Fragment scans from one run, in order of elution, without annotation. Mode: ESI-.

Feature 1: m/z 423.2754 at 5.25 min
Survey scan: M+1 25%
# m/z (Th),I(rel)
423.2764,100
300.3287,2
69.0333,1
83.0492,1

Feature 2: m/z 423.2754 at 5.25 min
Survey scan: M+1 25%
# m/z (Th),I(rel)
423.2763,100
300.3264,1
69.0333,1
83.0492,1

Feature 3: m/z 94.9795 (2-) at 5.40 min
# m/z (Th),I(rel)
76.9691,100
94.9797,42

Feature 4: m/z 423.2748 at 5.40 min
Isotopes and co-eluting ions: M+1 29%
# m/z (Th),I(rel)
423.2763,100
69.0333,1
83.0489,1

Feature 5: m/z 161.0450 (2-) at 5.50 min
# m/z (Th),I(rel)
87.0078,100
161.0450,18
73.0285,5
143.0344,4
71.0491,4
81.0335,4

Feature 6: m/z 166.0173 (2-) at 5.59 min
# m/z (Th),I(rel)
166.0175,100
79.9563,43
80.9642,2

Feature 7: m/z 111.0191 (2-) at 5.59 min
# m/z (Th),I(rel)
111.0191,100
77.9374,3
84.0704,3
107.8703,3
58.9336,3
83.9530,3
80.2653,3
80.3805,3
83.8658,3
61.6801,2
66.1963,2
126.9364,2
54.9706,2
58.7783,2
73.6604,2

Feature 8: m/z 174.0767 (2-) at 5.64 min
# m/z (Th),I(rel)
74.0238,100
130.0502,59
174.0768,34
112.0396,22
84.0444,16
144.0663,12
112.0754,7
133.4141,3
86.0600,3
183.8562,2

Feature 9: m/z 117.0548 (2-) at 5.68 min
# m/z (Th),I(rel)
59.0128,100
117.0548,60
71.0491,25
107.8758,8
73.0284,6
76.9001,6
84.2099,6
133.6296,5
98.2260,5
84.2304,5
58.3569,5
121.7803,5
88.1059,5

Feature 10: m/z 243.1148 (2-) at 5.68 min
# m/z (Th),I(rel)
243.1153,100
96.9592,9
345.1387,4
79.9564,4
95.9511,2

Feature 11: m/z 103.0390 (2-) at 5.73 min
# m/z (Th),I(rel)
103.0392,100
57.0335,67
85.0285,3
101.0229,2

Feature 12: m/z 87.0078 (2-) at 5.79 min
# m/z (Th),I(rel)
87.0442,100
87.0075,1

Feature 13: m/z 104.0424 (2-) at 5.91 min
# m/z (Th),I(rel)
104.0425,100
58.0368,59
57.0335,15
77.6694,3
84.7337,3
58.9339,3
77.9383,3
113.6461,3
77.5261,3
107.8786,3
84.7283,3
88.8876,3
60.0079,3
77.5640,3
88.7241,2
77.4129,2
52.3829,2
77.4334,2
72.2606,2
77.5901,2

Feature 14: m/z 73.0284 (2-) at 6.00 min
# m/z (Th),I(rel)
73.0285,100
70.8826,1
84.3518,1
70.9335,1
80.6444,1
77.1761,1
80.6556,1

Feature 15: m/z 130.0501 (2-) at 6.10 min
# m/z (Th),I(rel)
74.0237,100
130.0500,21
133.4688,4
86.0601,4
107.8820,3
92.9360,3
77.2691,2
86.3637,2
121.7853,2
84.6756,2
80.9098,2
107.6501,2
77.9449,2
84.4510,2
58.9376,2
77.3945,2
73.4161,2
84.4715,2
92.7066,2
124.7073,2

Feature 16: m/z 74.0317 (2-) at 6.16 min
# m/z (Th),I(rel)
74.0318,100
84.4653,1

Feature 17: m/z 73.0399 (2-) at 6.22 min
# m/z (Th),I(rel)
73.0285,100

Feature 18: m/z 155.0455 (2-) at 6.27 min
# m/z (Th),I(rel)
155.0457,100
112.0395,37
68.0494,2
133.3670,1

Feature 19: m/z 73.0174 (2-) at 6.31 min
# m/z (Th),I(rel)
73.0285,100

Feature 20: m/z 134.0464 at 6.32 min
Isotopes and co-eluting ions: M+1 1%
# m/z (Th),I(rel)
134.0464,100
107.0354,19
92.0244,6
65.0134,1

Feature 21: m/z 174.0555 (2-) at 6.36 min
# m/z (Th),I(rel)
128.0709,100
58.0288,34
132.0659,23
100.0759,23
86.0601,9
156.0659,7
130.0657,5
114.0552,4

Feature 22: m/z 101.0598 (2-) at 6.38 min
# m/z (Th),I(rel)
101.0599,100
56.9947,17
60.9922,12
77.9489,3
77.5418,3
96.2316,2
77.5857,2
77.5464,2
71.2652,2
64.4177,2
60.9948,2
71.0128,2
80.9269,2
77.5594,2
77.5907,2
57.0332,2
89.3505,2
71.2838,2
88.7978,2
108.0525,2
77.4180,2
77.4412,2

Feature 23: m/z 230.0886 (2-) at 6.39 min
# m/z (Th),I(rel)
230.0891,100
96.9592,25
385.1699,12
72.9922,4
75.0077,3
300.3723,1
79.9561,1
155.5360,1
207.0859,1
121.7788,1

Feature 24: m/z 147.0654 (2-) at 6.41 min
# m/z (Th),I(rel)
147.0656,100
101.0598,47
71.0492,11
59.0128,4
85.0284,2
83.0493,2
57.0334,2
73.0647,2
145.0500,2
99.0441,1
129.0546,1

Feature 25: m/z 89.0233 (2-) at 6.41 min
# m/z (Th),I(rel)
89.0234,100
71.0125,3
86.3629,2
107.8790,2
77.9422,2
102.3010,2
77.4674,2
92.7902,2
71.0062,2
77.8101,2
59.0123,2
77.3633,1
64.4147,1
68.1119,1
74.2694,1
71.0622,1
58.9350,1

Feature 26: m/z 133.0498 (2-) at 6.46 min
# m/z (Th),I(rel)
133.0499,100
71.0128,28
87.0077,18
69.0336,10
89.0233,8
87.0441,6
115.0391,2
83.9432,2
70.6880,1
80.3129,1
80.4125,1
58.9300,1
86.3519,1
96.2153,1
76.8525,1
80.3072,1
83.9994,1
80.2636,1
76.7835,1
76.9345,1
83.9151,1
101.7877,1

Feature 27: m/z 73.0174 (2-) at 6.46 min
# m/z (Th),I(rel)
73.0285,100

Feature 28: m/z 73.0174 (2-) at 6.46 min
# m/z (Th),I(rel)
73.0285,100

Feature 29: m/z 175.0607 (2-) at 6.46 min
# m/z (Th),I(rel)
175.0602,100
85.0285,69
157.0502,32
129.0744,32
72.9921,10
58.0287,8
101.0792,5
133.0701,5
57.0333,4
128.0705,4
113.0593,4
71.0125,4
59.0318,3
87.0074,3
69.0332,3
133.4755,2
157.0139,2
87.0632,2
71.0489,2
113.0234,2
132.0656,1

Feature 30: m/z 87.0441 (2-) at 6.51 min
# m/z (Th),I(rel)
87.0442,100
77.9392,1
77.6205,1
71.2047,1
84.9541,1
77.5311,1
84.9196,1
91.0863,1
77.7181,1
81.0412,1
77.6776,1
77.4383,1
79.7820,1
78.9015,1

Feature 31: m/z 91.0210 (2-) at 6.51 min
# m/z (Th),I(rel)
74.9898,100
93.0004,67
91.0212,18
59.9663,10
75.9612,5

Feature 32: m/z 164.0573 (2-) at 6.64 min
# m/z (Th),I(rel)
164.0573,100
106.0276,17
121.0511,6
149.0339,5
147.0305,4
120.0522,2
67.0287,1
66.0084,1
147.0428,1

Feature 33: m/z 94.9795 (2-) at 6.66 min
# m/z (Th),I(rel)
76.9691,100
94.9797,39

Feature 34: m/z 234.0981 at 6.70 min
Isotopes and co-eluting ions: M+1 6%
# m/z (Th),I(rel)
100.0395,100
234.0985,75
202.0718,23
112.0396,16
154.0501,13
124.0395,9
83.0128,7
59.0126,6
142.0501,6
140.0345,6
101.0232,5
58.0287,5
99.0077,2
82.0286,2
128.0349,2

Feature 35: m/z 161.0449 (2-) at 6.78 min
# m/z (Th),I(rel)
87.0078,100
99.0442,41
161.0451,18
81.0335,16
143.0333,5
71.0488,5
59.0124,5
73.0281,4

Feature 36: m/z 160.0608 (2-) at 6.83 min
# m/z (Th),I(rel)
74.0237,100
116.0345,38
160.0610,35
98.0238,26
70.0288,17
130.0504,9
58.0288,7
98.0602,7
72.0444,6
88.0393,5
84.0443,4
118.0499,3
71.0493,3

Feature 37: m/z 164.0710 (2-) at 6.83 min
# m/z (Th),I(rel)
147.0444,100
164.0707,96
72.0081,24
106.0276,11
149.0337,4
121.0509,4
120.0441,2

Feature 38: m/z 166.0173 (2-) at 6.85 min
# m/z (Th),I(rel)
166.0175,100
79.9563,41
106.9799,8
80.9641,4
124.0066,3
102.0551,1
100.0394,1

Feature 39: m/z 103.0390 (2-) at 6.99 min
# m/z (Th),I(rel)
59.0128,100
103.0391,27
57.0335,2

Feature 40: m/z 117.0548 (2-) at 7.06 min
# m/z (Th),I(rel)
71.0492,100
117.0549,64
99.0437,9
115.0389,4
96.2146,3
107.8670,3
64.4080,3
73.0281,3
93.0286,2
77.9334,2
77.6124,2
68.3675,2
54.1208,2
73.0648,2
133.4674,2

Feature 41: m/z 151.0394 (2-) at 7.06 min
# m/z (Th),I(rel)
107.0493,100
151.0394,65
123.0440,5
108.0206,4
93.0333,4
106.0414,4
136.0158,4
121.0280,4
155.5504,4
77.4064,3
80.8899,3
74.1485,3
71.1075,3
77.3839,2
96.2169,2
68.3628,2
77.5020,2
70.6961,2
52.5815,2
77.3792,2
114.2870,2
77.4120,2

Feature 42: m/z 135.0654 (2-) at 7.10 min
# m/z (Th),I(rel)
92.0245,100
71.0129,32
59.0128,30
73.0283,25
135.0654,22
85.0283,15
65.0133,9
117.0544,9
87.0440,8
133.3823,6
84.6364,6
92.8850,6
101.1814,5
64.4093,5
84.6113,5
107.8708,5
77.4127,4
77.4396,4
88.6900,4
81.0438,4
109.9180,4
80.8920,4

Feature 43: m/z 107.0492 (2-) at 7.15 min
# m/z (Th),I(rel)
107.0493,100
123.0438,3
121.7760,1
86.3546,1
71.0698,1
70.6899,1
84.6837,1
84.5712,1
74.0161,1
77.3787,1
77.2366,1
77.2684,1
77.2458,1
88.5523,1
71.1478,1
65.6229,1
53.3796,1

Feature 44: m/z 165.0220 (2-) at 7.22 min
# m/z (Th),I(rel)
165.0223,100
101.0235,83
148.0479,75
72.9921,43
149.9986,39
72.0081,16
87.0077,12
79.9565,11
76.9693,10
63.9615,9
114.9849,8
147.0445,7
149.0089,7
77.0056,6
155.6523,3
57.0335,3
150.0318,2
133.4494,2
133.4389,2
107.8727,2
74.9898,2
86.3608,2

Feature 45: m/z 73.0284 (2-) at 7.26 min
# m/z (Th),I(rel)
73.0285,100

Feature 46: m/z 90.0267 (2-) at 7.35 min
# m/z (Th),I(rel)
90.0269,100
77.9353,6
107.8655,5
77.2462,5
65.5881,4
58.9293,4
86.3562,4
60.4721,4
101.2419,4
107.8738,3

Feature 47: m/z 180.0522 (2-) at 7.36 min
# m/z (Th),I(rel)
180.0524,100
135.0305,25
163.0257,15
122.0226,7
66.0087,6
92.0244,6
137.0460,5
165.0286,4
120.0068,2
92.0117,2
79.0164,1
121.0391,1
123.0064,1
93.0196,1

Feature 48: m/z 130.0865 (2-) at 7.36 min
# m/z (Th),I(rel)
130.0865,100
133.2608,3
88.0388,1
96.2238,1
107.8764,1
58.9356,1
77.4334,1
119.7554,1
80.7589,1
84.4669,1
74.1745,1
64.4143,1
77.3809,1
101.0877,1
74.0938,1
84.6366,1
84.8662,1
88.6180,1
88.6108,1
123.1903,1
77.2045,1
80.7447,1

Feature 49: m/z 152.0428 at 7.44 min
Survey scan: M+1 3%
# m/z (Th),I(rel)
108.0527,100
152.0432,70
110.0709,12
79.9561,12
107.0497,7
94.0366,6
106.9799,5
122.0322,4
77.9352,4
58.9307,4
84.0529,3

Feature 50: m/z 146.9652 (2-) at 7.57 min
# m/z (Th),I(rel)
61.9873,100

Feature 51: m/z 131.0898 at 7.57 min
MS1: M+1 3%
# m/z (Th),I(rel)
131.0902,100
85.0645,3
107.8765,1
81.0130,1
95.9207,1
59.0404,1

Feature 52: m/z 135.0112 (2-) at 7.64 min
# m/z (Th),I(rel)
63.9612,100
79.9561,96
76.9690,43
77.9423,28
96.2261,26
58.9360,22
92.0298,20
107.8765,20
66.9820,20
88.1921,18
112.7059,18
121.2353,17
55.4232,16
54.0848,16

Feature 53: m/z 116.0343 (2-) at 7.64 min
# m/z (Th),I(rel)
74.0237,100
116.0345,14
72.0441,12
76.7084,3
83.7433,3
91.9060,3
87.7370,3
83.6996,2
86.3553,2
96.2144,2
87.7808,2
76.7132,2
73.4911,2
121.7734,2
91.8488,2
80.1997,2

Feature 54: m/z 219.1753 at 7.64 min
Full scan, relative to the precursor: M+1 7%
# m/z (Th),I(rel)
219.1755,100
157.0766,3
132.0445,2
77.9395,1
144.0451,1
107.8764,1
175.0874,1
91.8986,1
80.0521,1
58.9328,1

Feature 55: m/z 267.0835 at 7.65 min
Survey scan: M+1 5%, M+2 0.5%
# m/z (Th),I(rel)
204.0876,100
61.9873,75
186.0773,11
151.0255,5
58.0287,4

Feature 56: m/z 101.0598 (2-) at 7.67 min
# m/z (Th),I(rel)
101.0599,100
56.9948,21
60.9918,12
77.6978,3
77.5220,3
74.4238,2
77.4808,2
84.7598,2
70.6919,2
83.1293,2
80.7708,2
77.7630,2
86.3566,2

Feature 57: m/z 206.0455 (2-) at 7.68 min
# m/z (Th),I(rel)
160.0399,100
162.0555,38
206.0458,33
159.0321,6
132.0448,6
147.0323,3
188.0352,3
188.0811,3
176.0350,3
144.0444,2
146.0243,2

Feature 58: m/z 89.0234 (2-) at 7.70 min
# m/z (Th),I(rel)
89.0234,100
71.0126,3
87.0073,3
70.8234,1
86.3660,1
77.0724,1
77.1160,1
73.8875,1
80.6017,1
77.1214,1
77.1373,1
80.5383,1
70.6981,1
70.8194,1
77.0855,1
84.2359,1
80.5949,1
77.1263,1
80.5324,1
92.5393,1
84.2858,1
84.2424,1

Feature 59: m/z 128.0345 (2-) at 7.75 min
# m/z (Th),I(rel)
128.0346,100
87.9697,1
70.6959,1
76.8630,1
82.0288,1
76.9084,1
84.1442,1
84.0954,1
80.3590,1
84.0176,1
88.0124,1
80.4649,1
84.0123,1
92.2968,1
64.4166,1
76.9783,1
58.0342,1
88.3175,1
84.0581,1
66.2336,1
51.8505,1

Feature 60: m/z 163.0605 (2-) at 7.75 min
# m/z (Th),I(rel)
163.0608,100
73.0285,61
145.0500,35
99.0442,12
71.0128,9
81.0334,4
83.0127,3
101.0233,2
59.0127,2

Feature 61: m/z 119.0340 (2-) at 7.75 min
# m/z (Th),I(rel)
59.0125,100
107.8814,79
76.6783,76
76.7299,68
83.7347,67
101.4798,62
70.3503,58
83.7603,57
54.1305,56
73.2029,54
87.7032,52
125.1003,50
125.5977,46
67.5560,45

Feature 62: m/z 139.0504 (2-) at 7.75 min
# m/z (Th),I(rel)
95.0605,100
139.0506,76
80.0369,42
121.0399,40
155.3981,3
133.2267,3

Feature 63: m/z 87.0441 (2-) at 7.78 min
# m/z (Th),I(rel)
87.0442,100
81.1349,2
64.4106,2
74.3608,1
77.6302,1
81.1297,1
77.6437,1
58.9310,1
81.2726,1
74.3463,1
84.7886,1
70.6917,1
81.1039,1
71.2534,1
64.4071,1
54.5906,1
77.5087,1
65.8440,1
54.1218,1
102.4958,1
59.7788,1

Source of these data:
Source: Homo sapiens
Mass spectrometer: Thermo Q Exactive HF hybrid Orbitrap
Material: feces
Time: infancy
Clinical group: not peanut allergic (tolerant)
Run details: chromatography: HILIC; SeQuant ZIC-pHILIC (150 x 2.1 mm,5um); allergic infant: Tolerant infant
Project: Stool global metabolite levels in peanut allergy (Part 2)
